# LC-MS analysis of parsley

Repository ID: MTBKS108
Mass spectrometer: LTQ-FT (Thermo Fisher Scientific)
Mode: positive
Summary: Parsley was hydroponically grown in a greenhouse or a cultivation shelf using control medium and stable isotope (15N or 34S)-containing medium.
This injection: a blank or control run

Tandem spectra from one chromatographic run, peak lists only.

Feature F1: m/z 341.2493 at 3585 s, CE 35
mz_values = [121.0290,183.1194,209.1647,295.0924,323.2387]
intensity_values = [3,3,6,4,100]

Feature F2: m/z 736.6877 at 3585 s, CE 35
mz_values = [352.3891,474.8542,583.1821,589.7308,677.8184,690.1702,716.6936,718.2444,719.0152]
intensity_values = [30,80,78,26,18,24,52,71,100]

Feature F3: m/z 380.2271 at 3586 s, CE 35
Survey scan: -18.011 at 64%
mz_values = [187.0588,209.9137,211.8722,250.1506,264.1404,320.2543,333.7227,334.3253,362.3362,363.1187]
intensity_values = [20,17,32,18,22,22,16,21,100,64]

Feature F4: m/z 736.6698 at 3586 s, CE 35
mz_values = [403.3987,503.5599,606.8911,628.1103,654.9904,690.2147,692.9023,718.2578,719.1828,731.3963]
intensity_values = [52,26,47,61,63,91,28,91,100,52]

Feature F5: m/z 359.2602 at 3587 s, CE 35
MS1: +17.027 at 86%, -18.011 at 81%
mz_values = [186.8705,226.1519,254.9962,269.1509,297.0416,313.1116,317.7919,323.2159,341.2980,342.1870]
intensity_values = [6,19,5,5,13,8,9,34,100,13]

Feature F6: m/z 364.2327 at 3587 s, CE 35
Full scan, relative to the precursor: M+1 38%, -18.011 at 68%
mz_values = [156.9763,169.0523,183.0176,194.9865,218.9297,277.2094,333.0037,341.0143,346.1597,347.1331]
intensity_values = [12,24,12,11,15,16,11,14,100,37]

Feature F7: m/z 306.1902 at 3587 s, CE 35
mz_values = [97.0381,111.0913,112.9634,125.0875,264.2222,264.9389,270.2431,270.9240,288.1976,289.0164]
intensity_values = [15,21,12,13,14,25,19,27,68,100]

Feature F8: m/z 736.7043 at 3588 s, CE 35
mz_values = [337.3823,447.1767,503.1324,568.7281,638.2682,641.7616,677.0626,708.2678,715.0247,718.5850]
intensity_values = [25,18,14,23,45,35,19,16,32,100]

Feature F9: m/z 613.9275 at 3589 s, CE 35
mz_values = [296.1578,358.0865,467.4785,518.9037,525.6169,531.2979,540.6237,553.1273,596.3315,600.7355]
intensity_values = [21,23,20,23,26,21,25,19,100,21]

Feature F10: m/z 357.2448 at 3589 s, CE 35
mz_values = [225.0563,283.2020,315.7868,321.3653,333.9326,338.2325,339.3070]
intensity_values = [7,3,3,8,4,4,100]

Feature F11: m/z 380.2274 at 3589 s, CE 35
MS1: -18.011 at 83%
mz_values = [130.9484,197.1467,218.1825,286.1465,318.0252,331.2139,344.2385,357.7245,362.3499,363.1883]
intensity_values = [5,8,5,5,7,7,6,5,100,17]

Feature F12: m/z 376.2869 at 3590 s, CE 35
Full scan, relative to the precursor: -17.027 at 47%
mz_values = [140.8183,160.1688,241.1124,295.0811,299.2664,310.8913,327.0763,341.0547,358.3574,359.2050]
intensity_values = [8,6,6,8,9,7,18,37,100,35]

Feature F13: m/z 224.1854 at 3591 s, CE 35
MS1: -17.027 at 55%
mz_values = [178.0877,182.8130,200.9044,206.9981,208.0214]
intensity_values = [4,84,6,100,31]

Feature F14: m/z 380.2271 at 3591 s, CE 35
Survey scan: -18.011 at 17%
mz_values = [120.9759,152.0645,159.1134,216.2193,284.0099,324.2114,335.9245,344.8953,362.3448,363.2569]
intensity_values = [14,11,12,9,12,10,10,26,100,62]

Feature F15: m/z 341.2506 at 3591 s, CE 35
mz_values = [121.0409,247.1921,283.0414,305.1970,323.2365,324.1536]
intensity_values = [3,4,5,5,100,4]

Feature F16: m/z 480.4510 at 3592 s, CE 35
mz_values = [169.1883,205.0250,281.0271,329.0751,393.1836,421.0539,445.3556,461.5005,462.7806,463.5055]
intensity_values = [24,22,25,18,26,34,60,53,100,53]

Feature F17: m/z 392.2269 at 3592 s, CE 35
mz_values = [149.0686,149.9571,166.9433,167.8207,261.0818,279.2675,279.9986,350.7510,374.1646,375.2225]
intensity_values = [100,47,17,10,12,9,19,10,21,15]

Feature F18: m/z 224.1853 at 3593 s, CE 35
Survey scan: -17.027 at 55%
mz_values = [182.8813,200.9696,206.9806,208.1132]
intensity_values = [79,5,100,32]

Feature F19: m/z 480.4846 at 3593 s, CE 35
mz_values = [274.9082,351.1803,378.0736,406.7652,419.4854,426.0489,435.2823,444.8441,462.2151,463.0901]
intensity_values = [12,19,19,14,12,16,59,63,100,44]

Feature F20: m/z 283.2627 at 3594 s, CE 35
mz_values = [95.0230,109.1157,121.0032,123.1391,135.1281,149.0928,225.1904,241.1887,247.1631,265.2266]
intensity_values = [29,20,16,11,18,27,11,12,38,100]

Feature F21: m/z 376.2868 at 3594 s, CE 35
mz_values = [196.0100,220.0714,288.8739,313.2285,317.1899,326.8751,340.1546,341.1807,358.2368,359.1327]
intensity_values = [18,10,14,12,10,14,20,51,100,62]

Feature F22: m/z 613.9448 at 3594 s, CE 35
mz_values = [267.1758,281.1750,351.2486,423.3771,441.2981,442.4865,525.2633,553.4456,567.7793,596.3588]
intensity_values = [97,96,43,44,60,65,41,57,100,97]

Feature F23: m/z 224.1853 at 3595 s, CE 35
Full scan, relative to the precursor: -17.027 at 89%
mz_values = [164.9916,182.8597,200.7754,206.0935,207.0655,208.0946]
intensity_values = [3,98,4,5,100,28]

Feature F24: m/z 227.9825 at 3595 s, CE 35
mz_values = [169.1167,175.1741,186.8277,193.1877,207.1068,209.0802,210.0570,211.1346]
intensity_values = [7,8,100,15,6,9,25,10]

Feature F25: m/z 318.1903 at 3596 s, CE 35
mz_values = [97.0398,166.9814,169.0811,182.9582,254.8255,272.2444,282.8578,299.2202,300.1506,301.0146]
intensity_values = [4,4,7,4,5,4,15,6,14,100]

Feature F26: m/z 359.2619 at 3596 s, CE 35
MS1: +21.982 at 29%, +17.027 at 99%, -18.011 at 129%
mz_values = [155.0847,226.9958,313.0389,323.3295,330.8706,341.2141,349.9899]
intensity_values = [3,4,8,20,3,100,3]

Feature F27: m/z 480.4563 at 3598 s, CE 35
mz_values = [288.0182,392.1409,393.4002,423.2076,427.3702,436.1245,437.0121,462.2287,463.3429,471.2173]
intensity_values = [24,21,51,65,31,24,31,100,60,28]

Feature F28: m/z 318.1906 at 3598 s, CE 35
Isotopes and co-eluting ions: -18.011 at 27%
mz_values = [97.0918,98.9135,100.8998,156.9102,169.0872,183.1861,276.9205,283.1424,300.1624,300.9778]
intensity_values = [4,5,5,8,10,7,5,11,22,100]

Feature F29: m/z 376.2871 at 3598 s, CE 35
mz_values = [139.1159,169.1100,211.1281,313.0894,327.0473,331.2307,341.1480,348.1646,358.2324,358.9505]
intensity_values = [13,22,15,52,23,16,63,14,100,78]

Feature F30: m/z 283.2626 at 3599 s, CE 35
mz_values = [92.9710,94.9872,109.0208,122.9439,135.1266,137.0787,149.1489,205.2449,247.2258,265.2624]
intensity_values = [8,13,13,9,20,7,14,7,48,100]

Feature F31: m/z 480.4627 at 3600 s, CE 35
mz_values = [265.2680,365.3896,393.1296,419.1122,434.8222,445.0270,458.4623,460.1106,462.1707,463.0461]
intensity_values = [11,11,16,17,13,41,13,11,100,36]

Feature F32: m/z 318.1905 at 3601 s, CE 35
mz_values = [99.0123,109.0038,154.9685,183.1684,241.0669,276.9346,283.1215,286.8944,300.2095,300.9495]
intensity_values = [6,6,9,7,14,6,24,7,36,100]

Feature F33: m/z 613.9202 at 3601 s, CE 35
mz_values = [269.1698,327.1078,337.2546,419.6951,443.2961,485.2982,521.3134,553.0394,553.7155,563.6808]
intensity_values = [59,60,78,100,49,37,31,31,32,32]

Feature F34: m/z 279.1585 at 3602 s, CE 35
mz_values = [149.0588,166.9821,193.1333,200.9076,219.0794,221.1197,233.1750,235.0321,261.1570,262.9388]
intensity_values = [100,28,30,22,22,71,26,48,98,44]

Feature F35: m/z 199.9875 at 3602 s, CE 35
mz_values = [158.9794,182.0868,183.0404]
intensity_values = [100,4,7]

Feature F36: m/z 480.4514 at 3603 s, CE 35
mz_values = [237.1382,297.1838,323.1624,402.0153,413.5078,435.1859,444.0428,445.0598,462.3301,463.3103]
intensity_values = [20,18,26,23,24,20,25,36,100,52]

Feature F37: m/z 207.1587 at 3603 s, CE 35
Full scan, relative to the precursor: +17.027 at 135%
mz_values = [89.0266,132.9553,145.0921,149.0479,150.9620,189.1949]
intensity_values = [20,44,26,4,100,9]

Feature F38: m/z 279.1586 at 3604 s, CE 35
mz_values = [148.9509,192.9365,204.7900,207.0940,221.1333,233.1555,234.9568,243.2538,261.1341,263.1183]
intensity_values = [26,24,100,9,46,8,33,10,46,15]

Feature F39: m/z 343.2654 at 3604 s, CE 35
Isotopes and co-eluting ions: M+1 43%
mz_values = [307.1005,325.2568]
intensity_values = [4,100]

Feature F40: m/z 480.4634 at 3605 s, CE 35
mz_values = [155.1760,229.0690,286.2457,386.9484,399.2494,413.1100,419.3289,444.7990,462.3112,463.1912]
intensity_values = [24,13,16,24,13,20,19,28,74,100]

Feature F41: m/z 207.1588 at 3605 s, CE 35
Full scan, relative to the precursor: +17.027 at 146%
mz_values = [88.9377,132.9570,145.0335,150.9525,165.0540,189.1029]
intensity_values = [24,59,33,100,4,12]

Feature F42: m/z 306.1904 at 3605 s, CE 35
mz_values = [96.9165,113.0539,125.1382,156.9476,239.0591,257.1224,265.1096,271.3256,289.1913,297.7091]
intensity_values = [52,94,28,25,29,54,93,47,100,63]

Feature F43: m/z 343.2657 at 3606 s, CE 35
mz_values = [307.1242,325.2229]
intensity_values = [4,100]

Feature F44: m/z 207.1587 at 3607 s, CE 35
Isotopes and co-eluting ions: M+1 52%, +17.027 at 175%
mz_values = [88.9827,133.0603,145.0664,151.0035,189.1157,190.9741]
intensity_values = [27,61,37,100,12,3]

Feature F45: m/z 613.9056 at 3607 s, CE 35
mz_values = [226.0436,381.3278,383.4575,443.4306,511.4545,514.4645,525.5855,589.5859,596.1510,596.8392]
intensity_values = [57,100,95,70,82,56,45,69,72,56]

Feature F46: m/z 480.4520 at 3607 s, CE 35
mz_values = [227.1755,337.3695,389.2229,423.1832,428.8661,433.9933,436.4616,444.1834,462.1458,462.9379]
intensity_values = [32,44,36,66,33,31,35,36,45,100]

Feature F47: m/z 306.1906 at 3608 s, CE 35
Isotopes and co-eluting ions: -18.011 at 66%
mz_values = [98.9833,112.9184,122.9862,264.8819,270.1481,270.9879,276.1351,283.0998,287.9213,289.0068]
intensity_values = [15,30,18,53,27,31,13,11,78,100]

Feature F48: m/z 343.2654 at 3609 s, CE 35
mz_values = [325.2103]
intensity_values = [100]

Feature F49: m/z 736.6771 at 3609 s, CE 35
mz_values = [253.2357,423.2510,647.7397,670.9649,690.1814,690.9334,692.2516,700.2040,718.0792,719.0092]
intensity_values = [47,40,27,71,100,33,40,89,50,36]

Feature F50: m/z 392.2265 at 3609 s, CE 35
mz_values = [148.9599,150.0432,167.1031,167.9828,260.0548,261.2087,279.0172,280.0189,374.3644,375.2632]
intensity_values = [100,40,21,9,8,7,11,20,21,13]

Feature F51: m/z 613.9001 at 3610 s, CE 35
mz_values = [307.1122,312.3884,368.2202,426.4657,449.0031,455.3090,488.9416,514.8019,586.5397,595.5982]
intensity_values = [54,92,71,60,68,91,82,76,86,100]

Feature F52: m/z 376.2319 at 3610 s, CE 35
mz_values = [166.8989,187.1890,288.1431,299.0743,309.0240,313.3674,331.4077,340.8731,358.2944,359.2245]
intensity_values = [26,25,28,35,42,39,41,29,100,41]

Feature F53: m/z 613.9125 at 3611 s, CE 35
mz_values = [296.8535,369.2692,425.0320,511.3629,539.1395,555.2785,558.3852,568.1578,595.3998,596.2723]
intensity_values = [30,47,41,49,44,43,37,65,100,64]

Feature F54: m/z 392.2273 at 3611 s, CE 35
mz_values = [149.0311,150.0146,156.8757,166.8750,167.9838,280.0229,347.3192,357.0117,374.3282,375.2990]
intensity_values = [100,52,8,30,19,14,9,9,49,34]

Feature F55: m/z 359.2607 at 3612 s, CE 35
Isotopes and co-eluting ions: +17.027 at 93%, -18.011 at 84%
mz_values = [197.0022,271.1289,285.1716,290.9744,300.8226,315.8809,318.1486,325.2179,327.2878,341.2099]
intensity_values = [8,10,4,4,6,5,9,5,6,100]

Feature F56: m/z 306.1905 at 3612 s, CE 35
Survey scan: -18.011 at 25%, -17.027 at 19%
mz_values = [112.9903,211.0383,236.9944,257.2108,262.1876,265.0343,270.0366,271.3148,288.3056,289.1886]
intensity_values = [21,12,18,11,21,90,26,14,100,76]

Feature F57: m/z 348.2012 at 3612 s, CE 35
mz_values = [168.8876,193.1271,209.0473,285.2144,288.2944,295.2223,302.1802,303.0375,313.2175,331.2241]
intensity_values = [29,17,21,52,18,22,16,18,50,100]

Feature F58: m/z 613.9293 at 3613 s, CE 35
mz_values = [223.1821,295.1996,356.3101,365.1761,381.2153,448.7969,583.9848,590.3928,593.6647,596.5053]
intensity_values = [22,26,46,21,22,25,71,56,44,100]

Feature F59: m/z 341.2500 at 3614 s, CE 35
mz_values = [120.9950,135.0737,305.0754,323.2325]
intensity_values = [5,4,5,100]

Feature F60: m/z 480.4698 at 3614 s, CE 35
mz_values = [293.1910,336.7725,379.7416,410.6667,421.1412,439.3379,444.4811,445.2440,462.3533,463.1866]
intensity_values = [65,57,43,57,92,57,59,88,100,55]

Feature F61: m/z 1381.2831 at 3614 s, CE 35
mz_values = [1322.9058]
intensity_values = [100]

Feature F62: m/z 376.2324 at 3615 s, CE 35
mz_values = [141.0861,292.0742,299.0807,312.8894,325.2232,326.7618,330.1674,340.7056,358.4178,359.2493]
intensity_values = [24,17,20,56,17,39,29,64,77,100]

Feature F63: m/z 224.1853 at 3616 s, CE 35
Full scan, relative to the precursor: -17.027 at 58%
mz_values = [178.0212,182.8444,200.8445,206.0799,207.0607,208.1074]
intensity_values = [3,100,6,5,88,24]

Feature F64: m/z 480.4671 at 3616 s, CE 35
mz_values = [183.1993,279.0237,406.4295,420.1384,423.7361,429.1111,438.8831,459.8183,462.1821,463.3128]
intensity_values = [23,28,23,31,34,23,34,30,100,75]

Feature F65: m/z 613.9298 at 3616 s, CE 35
mz_values = [325.2096,337.2809,346.1209,367.3646,431.3112,522.5295,551.8971,553.6216,577.1922,595.4614]
intensity_values = [100,68,30,33,27,33,26,24,28,64]

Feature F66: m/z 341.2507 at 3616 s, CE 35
mz_values = [209.2664,252.9773,305.2286,323.1974,324.1016]
intensity_values = [6,5,3,100,4]

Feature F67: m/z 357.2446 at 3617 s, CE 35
mz_values = [245.1116,269.2720,283.1677,297.0691,321.2993,339.2181,339.9953]
intensity_values = [4,4,4,3,9,100,4]

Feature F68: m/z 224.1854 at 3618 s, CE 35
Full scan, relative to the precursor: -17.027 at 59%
mz_values = [182.9186,200.8808,207.0575,208.0399]
intensity_values = [88,6,100,33]

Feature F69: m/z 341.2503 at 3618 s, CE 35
mz_values = [121.1599,208.9665,247.2294,253.0208,305.1961,323.1806,324.9076]
intensity_values = [4,3,8,5,4,100,4]

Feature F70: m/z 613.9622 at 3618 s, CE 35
mz_values = [325.1541,385.1738,435.1871,439.1403,441.0245,493.4401,553.1808,554.4803,581.3312,595.4869]
intensity_values = [27,22,28,48,31,22,56,20,36,100]

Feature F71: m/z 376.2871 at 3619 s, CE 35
mz_values = [223.0922,255.1363,292.9232,312.9828,327.2154,330.0633,331.3154,341.1798,345.2946,358.6752]
intensity_values = [7,10,6,8,8,9,16,15,10,100]

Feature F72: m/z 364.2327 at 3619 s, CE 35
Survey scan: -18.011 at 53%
mz_values = [112.8799,124.9482,171.1219,178.1308,203.1108,241.7950,315.0870,323.0777,346.1680,347.0982]
intensity_values = [7,8,10,7,6,7,7,8,100,14]

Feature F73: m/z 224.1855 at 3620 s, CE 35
mz_values = [182.8236,200.7988,207.0523,208.0706,209.9950]
intensity_values = [100,5,93,40,5]

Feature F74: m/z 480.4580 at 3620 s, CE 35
mz_values = [194.9813,278.2098,416.9428,423.3865,432.0397,445.0906,453.5067,462.3938,463.2789,477.2036]
intensity_values = [42,23,17,41,28,37,31,100,32,22]

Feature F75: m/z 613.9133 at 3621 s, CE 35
mz_values = [209.0574,342.1198,385.3365,411.4873,435.9872,468.3339,482.3290,496.5968,582.2630,596.6909]
intensity_values = [49,89,46,60,55,69,47,51,45,100]

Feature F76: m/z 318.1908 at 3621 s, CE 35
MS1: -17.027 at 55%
mz_values = [97.0150,156.9529,182.9348,254.9489,269.0316,273.1555,283.0739,287.0579,300.0611,301.0449]
intensity_values = [6,13,13,10,9,7,19,8,33,100]

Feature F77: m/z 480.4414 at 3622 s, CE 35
mz_values = [261.0154,325.1415,346.1976,363.9641,393.2916,420.4203,427.3518,462.2687,463.1327,470.9192]
intensity_values = [21,13,18,24,21,23,14,100,60,29]

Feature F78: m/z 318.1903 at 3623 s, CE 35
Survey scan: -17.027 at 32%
mz_values = [123.1091,125.0224,156.8880,164.8627,169.1496,182.9577,273.0166,283.2465,300.1594,300.9938]
intensity_values = [6,6,12,5,7,5,7,12,25,100]

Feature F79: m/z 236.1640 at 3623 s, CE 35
mz_values = [151.0686,165.9724,221.0823]
intensity_values = [9,100,5]

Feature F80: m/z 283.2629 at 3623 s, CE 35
mz_values = [94.9269,109.0516,123.0570,135.0349,149.0225,177.1628,241.2513,247.2033,265.1836,267.0705]
intensity_values = [19,16,15,17,9,9,9,49,100,12]

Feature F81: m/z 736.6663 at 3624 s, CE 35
mz_values = [273.3200,596.4810,621.2281,635.6269,660.8734,673.0068,683.3370,701.2737,707.4108,718.4224]
intensity_values = [26,18,44,22,24,26,38,28,58,100]

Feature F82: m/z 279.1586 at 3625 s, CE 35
mz_values = [147.0516,148.9742,165.0763,193.0760,204.8065,221.0569,235.0298,243.2461,261.1376,263.0518]
intensity_values = [7,29,7,14,100,51,16,9,34,12]

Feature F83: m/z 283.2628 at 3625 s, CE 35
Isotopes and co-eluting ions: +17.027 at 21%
mz_values = [95.0401,96.9867,109.0795,135.0894,149.1122,225.0351,241.0959,247.2503,265.2153,267.1644]
intensity_values = [20,7,19,17,14,8,10,40,100,8]

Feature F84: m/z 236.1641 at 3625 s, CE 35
mz_values = [151.0385,165.9915]
intensity_values = [8,100]

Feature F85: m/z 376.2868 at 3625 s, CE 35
mz_values = [185.0863,195.0967,264.1953,317.1821,327.0209,331.3391,340.9283,355.8018,358.1532,359.1339]
intensity_values = [23,23,26,24,32,22,51,28,100,88]

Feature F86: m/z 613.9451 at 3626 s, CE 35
mz_values = [325.2523,353.3476,393.3168,425.7049,468.0786,487.6772,521.6088,526.6888,584.6052,595.3012]
intensity_values = [42,100,62,46,79,67,96,94,78,51]

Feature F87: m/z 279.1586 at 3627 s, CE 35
mz_values = [149.0364,167.1134,192.9717,204.7832,209.0846,221.1161,233.2083,235.0587,261.0388,263.0499]
intensity_values = [25,7,14,100,6,30,8,23,39,16]

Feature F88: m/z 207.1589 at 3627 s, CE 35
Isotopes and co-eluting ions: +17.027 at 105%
mz_values = [89.0288,132.9616,145.1192,150.9907,189.1223]
intensity_values = [22,46,36,100,8]

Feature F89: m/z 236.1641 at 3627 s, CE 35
mz_values = [150.9848,165.9722,221.1537]
intensity_values = [8,100,4]

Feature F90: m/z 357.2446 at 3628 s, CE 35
mz_values = [209.1224,213.0561,269.0018,311.0253,315.9022,321.2343,339.2063]
intensity_values = [5,4,6,6,6,13,100]

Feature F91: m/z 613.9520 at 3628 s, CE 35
mz_values = [245.0146,267.2057,321.2366,335.0130,468.3843,539.3437,550.5170,555.4932,595.4505,596.6265]
intensity_values = [57,37,58,44,35,45,35,100,67,87]

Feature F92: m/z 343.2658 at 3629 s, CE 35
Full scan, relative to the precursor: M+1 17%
mz_values = [307.2516,325.2104]
intensity_values = [6,100]

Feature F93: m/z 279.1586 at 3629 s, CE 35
mz_values = [149.0352,166.9639,191.2367,192.9098,221.1927,233.1423,235.1911,243.1583,261.1334,262.9692]
intensity_values = [43,13,12,25,42,13,18,18,100,14]

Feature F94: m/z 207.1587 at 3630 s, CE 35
mz_values = [88.9781,133.0753,145.0317,149.0152,150.9768,179.0322,189.0846]
intensity_values = [21,48,32,4,100,3,10]

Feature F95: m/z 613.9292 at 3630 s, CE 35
mz_values = [302.0659,358.1548,511.3307,526.5604,540.5598,554.1155,568.1363,578.5414,595.3931,596.6378]
intensity_values = [47,49,50,52,51,46,54,57,100,91]

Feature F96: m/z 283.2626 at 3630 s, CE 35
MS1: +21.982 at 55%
mz_values = [94.8845,107.0834,109.1334,122.9938,135.0968,149.0657,163.1479,241.2086,247.3093,265.1103]
intensity_values = [17,8,10,9,16,19,12,8,36,100]

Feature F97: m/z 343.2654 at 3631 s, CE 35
mz_values = [307.2192,325.1787]
intensity_values = [7,100]

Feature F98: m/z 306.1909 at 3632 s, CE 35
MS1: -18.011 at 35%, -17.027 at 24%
mz_values = [100.8893,112.9866,169.1800,211.0512,246.1387,264.9390,283.8564,286.0532,288.3139,289.1249]
intensity_values = [17,32,11,7,10,26,8,7,100,75]

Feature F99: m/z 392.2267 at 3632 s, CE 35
mz_values = [148.8614,149.9309,166.9195,167.9383,260.1763,278.9016,279.8701,357.0852,374.2427,375.2437]
intensity_values = [100,43,20,10,14,9,15,9,27,9]

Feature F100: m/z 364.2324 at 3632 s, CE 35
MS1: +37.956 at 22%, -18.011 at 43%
mz_values = [122.9445,199.0586,217.1528,279.1396,318.2966,321.1218,322.8933,328.1717,346.1407,347.2064]
intensity_values = [8,7,7,7,12,6,6,10,100,14]
